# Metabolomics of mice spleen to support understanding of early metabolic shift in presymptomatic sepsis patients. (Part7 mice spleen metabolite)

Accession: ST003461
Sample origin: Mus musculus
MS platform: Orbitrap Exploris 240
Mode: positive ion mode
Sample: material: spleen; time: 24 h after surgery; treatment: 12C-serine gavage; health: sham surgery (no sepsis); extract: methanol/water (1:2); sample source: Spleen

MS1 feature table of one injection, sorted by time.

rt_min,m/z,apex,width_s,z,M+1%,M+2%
8.81,451.276,1.1e6,4,1,30,-
8.81,213.149,1.0e6,4,-,-,-
8.81,863.587,9.1e5,3,1,43,-
8.81,879.551,8.3e5,3,-,-,-
8.81,513.244,4.9e5,3,-,-,-
8.81,413.320,4.8e5,4,-,-,-
8.81,93.853,4.7e5,3,-,-,-
8.81,457.358,4.7e5,3,-,-,-
8.81,94.180,4.6e5,3,-,-,-
8.81,412.336,4.5e5,3,-,-,-
8.81,474.354,3.9e5,4,-,-,-
8.81,657.428,3.4e5,3,-,-,-
8.81,91.849,3.4e5,3,-,-,-
8.81,107.588,3.3e5,3,-,-,-
8.81,271.238,3.1e5,4,-,-,-
8.82,316.321,7.8e5,4,-,-,-
8.82,267.172,5.3e5,8,-,-,-
8.82,581.232,5.1e5,4,-,-,-
8.82,203.086,5.0e5,5,-,-,-
8.83,349.259,6.7e5,4,-,-,-
8.83,760.576,3.7e5,6,-,-,-
8.84,310.310,1.3e6,13,1,22,-
8.84,257.211,1.2e6,4,1,22,-
8.84,366.285,9.0e5,3,-,-,-
8.84,387.214,6.5e5,3,-,-,-
8.85,335.125,1.3e6,3,-,-,-
8.85,380.301,6.9e5,3,-,-,-
8.85,344.186,5.4e5,2,-,-,-
8.85,310.201,3.4e5,5,-,-,-
8.85,239.070,3.0e5,3,-,-,-
8.86,248.258,4.0e5,4,-,-,-
8.86,351.099,3.0e5,3,-,-,-
8.87,195.102,5.4e5,4,-,-,-
8.87,265.216,5.0e5,4,-,-,-
8.87,223.097,4.1e5,3,-,-,-
8.89,266.209,1.3e6,3,1,13,-
8.89,269.247,5.2e5,5,-,-,-
8.92,361.222,1.8e6,3,1,23,-
8.92,383.204,8.5e5,3,1,21,-
8.92,129.055,6.6e5,3,-,-,-
8.92,381.298,3.1e5,14,1,24,-
8.93,297.082,2.5e6,3,-,-,-
8.93,167.055,7.0e5,3,-,-,-
8.93,203.128,4.5e5,4,-,-,-
8.93,281.173,4.3e5,3,-,-,-
8.93,143.070,3.0e5,4,-,-,-
8.94,389.112,3.0e6,3,1,29,20
8.94,222.183,1.4e6,3,1,12,-
8.94,223.064,1.1e6,3,-,-,-
8.94,371.101,6.9e5,3,1,32,-
8.94,298.082,4.9e5,3,-,-,-
8.94,360.324,4.8e5,14,1,25,-
8.94,299.062,3.4e5,3,-,-,-
8.94,299.079,3.2e5,3,-,-,-
8.97,317.115,4.5e5,4,-,-,-
8.97,181.050,4.5e5,4,-,-,-
8.97,359.291,3.3e5,4,-,-,-
8.98,233.211,5.0e5,4,-,-,-
8.99,217.143,3.3e5,9,-,-,-
9.01,185.117,2.1e6,5,1,10,-
9.02,399.235,7.0e5,4,-,-,-
9.04,271.227,1.4e6,5,1,19,-
9.04,285.242,8.5e5,4,1,18,-
9.05,297.204,2.8e6,3,1,17,-
9.05,275.222,7.1e5,4,-,-,-
9.06,191.086,1.9e6,3,1,16,-
9.06,275.258,6.7e5,3,-,-,-
9.06,292.285,6.7e5,3,-,-,-
9.06,397.236,6.0e5,6,-,-,-
9.06,233.190,4.5e5,3,-,-,-
9.07,355.215,4.1e5,3,-,-,-
9.08,719.492,8.5e5,3,1,35,-
9.08,392.281,6.3e5,5,-,-,-
9.08,357.244,4.9e5,5,-,-,-
9.08,406.297,3.8e5,4,-,-,-
9.08,375.255,3.4e5,4,-,-,-
9.09,380.301,1.8e6,5,-,-,-
9.10,321.167,7.0e5,3,-,-,-
9.11,297.082,5.8e5,4,1,23,-
9.13,200.201,1.2e6,4,1,15,-
9.14,416.367,1.5e6,4,1,26,-
9.14,363.320,3.3e5,3,-,-,-
9.14,421.323,3.1e5,3,-,-,-
9.17,247.227,8.1e5,9,1,15,-
9.17,746.456,3.2e5,3,-,-,-
9.18,440.268,2.5e6,3,1,22,-
9.18,423.241,6.2e5,3,1,20,-
9.18,467.205,3.0e5,5,-,-,-
9.19,336.311,2.1e6,4,1,19,-
9.19,443.205,1.9e6,4,1,20,-
9.19,421.223,1.1e6,4,1,23,-
9.19,416.268,1.0e6,4,1,19,-
9.19,319.284,9.2e5,4,1,19,-
9.19,459.179,7.8e5,4,1,24,-
9.19,326.378,3.7e5,3,-,-,-
9.20,291.253,1.3e6,9,1,15,-
9.20,308.279,5.8e5,9,-,-,-
9.20,335.279,5.5e5,7,1,22,-
9.20,427.267,5.3e5,5,1,25,-
9.21,352.306,4.9e5,9,-,-,-
9.21,396.332,3.7e5,8,-,-,-
9.21,255.232,3.6e5,11,-,-,-
9.22,273.185,1.3e6,4,1,21,-
9.24,787.816,3.7e5,9,3,94,-
9.25,788.093,6.3e5,4,-,-,-
9.25,709.335,4.0e5,14,-,-,-
9.26,394.280,1.3e6,5,1,19,-
9.26,787.982,5.0e5,7,-,-,-
9.26,834.214,3.5e5,4,-,-,-
9.26,323.200,3.3e5,4,-,-,-
9.26,746.668,3.3e5,11,-,-,-
9.26,415.209,3.1e5,5,-,-,-
9.27,571.418,3.0e6,3,1,31,-
9.27,313.178,2.4e6,4,1,19,7
9.27,183.174,2.2e6,4,1,14,-
9.27,359.243,1.8e6,5,1,20,-
9.27,292.248,1.3e6,4,1,22,-
9.27,468.308,7.6e5,3,-,-,-
9.27,787.926,5.9e5,4,-,-,-
9.27,579.404,5.7e5,3,-,-,-
9.27,709.384,5.0e5,6,-,-,-
9.27,318.244,4.9e5,4,-,-,-
9.27,301.218,4.8e5,4,-,-,-
9.27,95.085,4.1e5,5,-,-,-
9.27,109.101,4.1e5,5,-,-,-
9.27,306.264,3.8e5,4,-,-,-
9.27,574.449,3.7e5,3,-,-,-
9.27,787.870,3.5e5,7,-,-,-
9.27,201.185,3.5e5,3,-,-,-
9.27,372.347,3.2e5,3,-,-,-
9.27,834.274,3.2e5,6,-,-,-
9.28,380.337,3.2e6,4,1,23,-
9.28,465.249,1.1e6,4,1,24,-
9.28,487.231,1.0e6,4,1,25,-
9.28,363.311,7.3e5,4,-,-,-
9.28,746.562,5.8e5,3,1,38,-
9.28,310.238,4.9e5,3,-,-,-
9.28,746.510,4.6e5,9,-,-,-
9.28,788.037,4.3e5,7,-,-,-
9.28,385.292,3.4e5,3,-,-,-
9.28,503.205,3.4e5,3,-,-,-
9.28,886.353,3.2e5,6,-,-,-
9.29,268.227,1.0e6,4,1,19,-
9.29,191.179,8.9e5,4,-,-,-
9.29,233.190,3.4e5,3,-,-,-
9.29,709.234,3.0e5,5,-,-,-
9.30,746.614,3.5e5,13,-,-,-
9.31,373.306,5.9e5,4,-,-,-
9.36,429.319,5.6e5,4,-,-,-
9.36,387.274,5.4e5,9,1,22,-
9.36,531.257,5.1e5,4,-,-,-
9.38,542.324,4.4e5,4,-,-,-
9.42,427.267,2.9e6,7,1,24,-
9.42,422.311,1.8e6,5,1,22,-
9.42,548.346,1.6e6,4,1,27,-
9.42,376.342,1.4e6,11,1,26,-
9.42,405.285,7.5e5,5,1,20,12
9.42,397.271,7.3e5,12,1,29,-
9.42,271.190,3.9e5,5,-,-,-
9.43,341.305,1.4e6,10,1,23,-
9.44,697.432,4.2e5,5,2,85,-
9.44,344.226,3.3e5,9,-,-,-
9.46,371.327,1.2e6,4,1,25,-
9.47,675.419,6.5e5,7,2,78,-
9.48,653.406,9.3e5,7,2,75,-
9.49,512.416,2.4e6,4,1,31,5
9.49,592.373,1.2e6,4,1,28,-
9.50,631.393,1.3e6,5,2,66,-
9.51,609.380,1.6e6,7,2,71,-
9.52,587.367,1.8e6,6,2,75,-
9.52,258.243,9.8e5,6,1,14,-
9.54,247.227,2.6e6,4,1,16,-
9.54,403.233,2.2e6,4,1,22,-
9.54,565.353,2.1e6,8,2,71,-
9.54,556.442,1.4e6,4,1,29,-
9.54,636.399,1.1e6,4,1,33,-
9.54,107.070,9.8e5,5,-,-,-
9.54,425.215,9.7e5,4,1,19,-
9.54,329.160,8.4e5,4,1,18,-
9.55,543.340,2.2e6,9,2,64,-
9.55,528.411,3.0e5,4,-,-,-
9.56,484.384,3.8e5,3,-,-,-
9.57,521.327,2.4e6,9,2,57,-
9.57,291.253,1.2e6,3,1,20,-
9.57,680.425,7.2e5,5,1,36,-
9.57,308.280,5.2e5,3,-,-,-
9.57,396.332,4.7e5,4,-,-,-
9.57,440.358,4.0e5,4,-,-,-
9.57,335.279,4.0e5,4,-,-,-
9.59,499.314,2.2e6,9,2,61,-
9.59,284.331,6.3e5,5,1,21,-
9.59,600.468,6.0e5,4,1,34,-
9.59,352.306,3.7e5,4,-,-,-
9.60,477.301,1.7e6,9,2,54,-
9.61,330.337,5.2e5,4,1,30,-
9.61,936.569,5.0e5,9,1,58,-
9.61,724.451,3.9e5,5,1,44,-
9.62,325.199,2.0e6,4,1,15,-
9.62,285.206,1.4e6,4,1,15,-
9.62,455.288,1.0e6,9,2,50,-
